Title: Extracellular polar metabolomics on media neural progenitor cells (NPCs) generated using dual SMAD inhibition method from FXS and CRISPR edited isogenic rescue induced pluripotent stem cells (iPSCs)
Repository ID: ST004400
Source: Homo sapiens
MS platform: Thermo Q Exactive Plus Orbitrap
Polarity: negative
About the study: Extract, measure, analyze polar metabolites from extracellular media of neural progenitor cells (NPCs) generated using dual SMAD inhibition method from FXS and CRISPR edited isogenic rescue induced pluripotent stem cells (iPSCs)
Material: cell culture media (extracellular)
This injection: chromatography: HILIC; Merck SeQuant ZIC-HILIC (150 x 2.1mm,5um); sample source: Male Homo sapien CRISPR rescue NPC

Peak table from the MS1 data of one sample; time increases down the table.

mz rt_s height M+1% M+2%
123.030 234 1.3e5 - -
95.060 234 1.3e5 - -
125.071 234 1.1e5 - -
84.044 234 8.9e4 - -
197.082 234 8.8e4 - -
207.088 234 8.7e4 - -
231.100 234 8.6e4 - -
257.078 234 7.9e4 - -
136.990 235 6.6e5 - -
114.018 235 5.0e5 - -
95.024 235 4.7e5 - -
76.003 235 4.0e5 - -
94.003 235 3.7e5 - -
158.046 235 3.3e5 - -
134.071 235 3.2e5 - -
138.030 235 2.9e5 - -
161.082 235 2.9e5 - -
89.013 235 2.5e5 - -
164.082 235 2.4e5 - -
115.014 235 2.2e5 - -
97.003 235 1.9e5 - -
158.035 235 1.8e5 - -
199.073 235 1.8e5 - -
98.035 235 1.8e5 - -
142.040 235 1.8e5 - -
104.024 235 1.7e5 - -
94.040 235 1.7e5 - -
169.051 235 1.7e5 - -
176.082 235 1.6e5 - -
137.046 235 1.5e5 - -
165.041 235 1.4e5 - -
121.003 235 1.3e5 - -
218.104 235 1.3e5 - -
149.035 235 1.3e5 - -
212.057 235 1.3e5 - -
79.029 235 1.2e5 - -
108.032 235 1.2e5 - -
141.066 235 1.2e5 - -
172.051 235 1.1e5 - -
149.054 235 1.1e5 - -
170.046 235 1.1e5 - -
106.036 235 1.1e5 - -
100.003 235 1.1e5 - -
151.070 235 1.0e5 - -
126.030 235 9.9e4 - -
174.041 235 9.7e4 - -
121.059 235 9.5e4 - -
219.088 235 9.0e4 - -
187.081 235 8.3e4 - -
124.014 235 8.2e4 - -
164.057 235 8.0e4 - -
112.003 235 7.6e4 - -
175.025 235 7.4e4 - -
167.045 235 6.9e4 - -
182.056 235 6.7e4 - -
197.057 235 6.0e4 - -
112.984 237 6.6e5 - -
211.073 237 1.9e5 - -
182.046 237 1.5e5 - -
218.068 237 1.5e5 - -
140.045 237 1.4e5 - -
180.077 237 1.2e5 - -
154.061 237 1.0e5 - -
153.066 237 8.7e4 - -
186.041 237 8.5e4 - -
139.014 237 8.5e4 - -
163.050 237 7.9e4 - -
160.070 237 7.8e4 - -
149.082 237 7.2e4 - -
179.034 237 6.9e4 - -
143.070 237 6.5e4 - -
152.082 237 6.4e4 - -
127.003 237 5.9e4 - -
238.073 237 5.6e4 - -
250.085 237 5.6e4 - -
215.068 238 9.0e4 - -
139.974 238 6.1e4 - -
94.976 240 8.4e4 - -
148.039 240 6.9e4 - -
157.013 240 6.2e4 - -
118.903 240 6.0e4 - -
103.002 240 5.7e4 - -
128.941 241 6.2e4 - -
80.010 241 5.8e4 - -
149.994 241 5.5e4 - -
103.998 243 1.1e5 - -
250.003 243 7.5e4 - -
137.986 243 6.6e4 - -
139.003 244 1.0e5 - -
168.049 244 8.1e4 - -
140.071 244 7.0e4 - -
194.939 245 1.8e5 - -
234.933 245 7.8e4 - -
499.150 245 7.5e4 - -
111.044 245 7.2e4 - -
152.034 247 1.0e5 - -
200.002 247 1.0e5 - -
174.961 247 9.7e4 - -
187.108 247 7.8e4 - -
135.066 248 3.9e5 - -
225.089 248 3.9e5 - -
228.089 248 2.9e5 - -
110.043 248 2.1e5 - -
243.100 248 2.1e5 - -
230.104 248 1.9e5 - -
241.084 248 1.8e5 - -
227.105 248 1.6e5 - -
223.073 248 1.5e5 - -
252.100 248 1.5e5 - -
96.044 248 1.3e5 - -
168.041 248 9.5e4 - -
175.025 248 8.8e4 - -
181.051 248 8.4e4 - -
186.041 248 8.2e4 - -
220.084 248 8.2e4 - -
238.085 248 7.8e4 - -
241.121 248 7.1e4 - -
271.095 248 7.1e4 - -
285.110 248 6.3e4 - -
245.115 248 5.9e4 - -
256.095 248 5.9e4 - -
273.111 248 5.8e4 - -
232.120 248 5.5e4 - -
151.061 250 1.8e5 - -
154.061 250 1.2e5 - -
215.093 250 1.1e5 - -
143.070 253 6.8e4 - -
138.055 253 6.8e4 - -
90.026 253 6.5e4 - -
277.018 253 5.9e4 - -
100.984 254 1.0e5 - -
170.046 254 9.6e4 - -
394.066 254 8.3e4 - -
132.867 254 6.2e4 - -
199.081 254 6.0e4 - -
281.108 255 1.3e5 - -
121.028 257 1.8e5 - -
222.097 257 1.2e5 - -
137.023 257 8.2e4 - -
154.050 257 5.5e4 - -
132.011 258 1.2e5 - -
112.970 258 1.1e5 - -
472.044 258 6.5e4 - -
262.086 258 5.8e4 - -
164.034 258 5.5e4 - -
400.112 260 8.8e4 - -
103.002 260 6.4e4 - -
181.061 260 5.8e4 - -
197.057 261 7.0e4 - -
187.108 261 6.6e4 - -
171.077 261 6.4e4 - -
79.956 263 1.6e5 - -
178.072 263 1.2e5 - -
227.068 263 1.0e5 - -
94.976 263 1.0e5 - -
221.060 263 9.9e4 - -
106.036 263 9.6e4 - -
215.068 263 8.6e4 - -
137.046 263 7.7e4 - -
167.045 263 7.6e4 - -
84.019 263 7.1e4 - -
195.067 263 7.0e4 - -
125.071 263 7.0e4 - -
123.030 263 6.3e4 - -
284.127 263 5.5e4 - -
249.055 264 4.4e5 - -
96.968 264 6.9e4 - -
215.057 264 6.1e4 - -
124.006 266 1.1e5 - -
452.036 266 7.4e4 - -
471.047 266 6.4e4 - -
438.218 266 5.9e4 - -
392.069 267 5.9e5 - -
437.214 268 2.4e5 - -
165.041 268 1.6e5 - -
219.088 268 1.0e5 - -
73.016 268 9.8e4 - -
90.026 268 9.5e4 - -
93.044 268 9.3e4 - -
180.041 268 8.8e4 - -
216.052 268 8.3e4 - -
168.041 268 8.3e4 - -
141.029 268 8.1e4 - -
220.084 268 7.9e4 - -
108.995 268 7.0e4 - -
181.061 268 6.7e4 - -
111.044 268 6.1e4 - -
240.085 269 1.1e5 - -
470.046 270 2.6e5 - -
146.081 270 2.5e5 - -
393.070 270 1.1e5 - -
167.045 270 6.6e4 - -
172.969 270 5.5e4 - -
322.077 270 7.6e4 - -
243.081 271 2.5e5 - -
117.927 271 8.5e4 - -
119.043 271 8.1e4 - -
215.068 271 7.9e4 - -
186.041 271 6.9e4 - -
219.100 271 6.2e4 - -
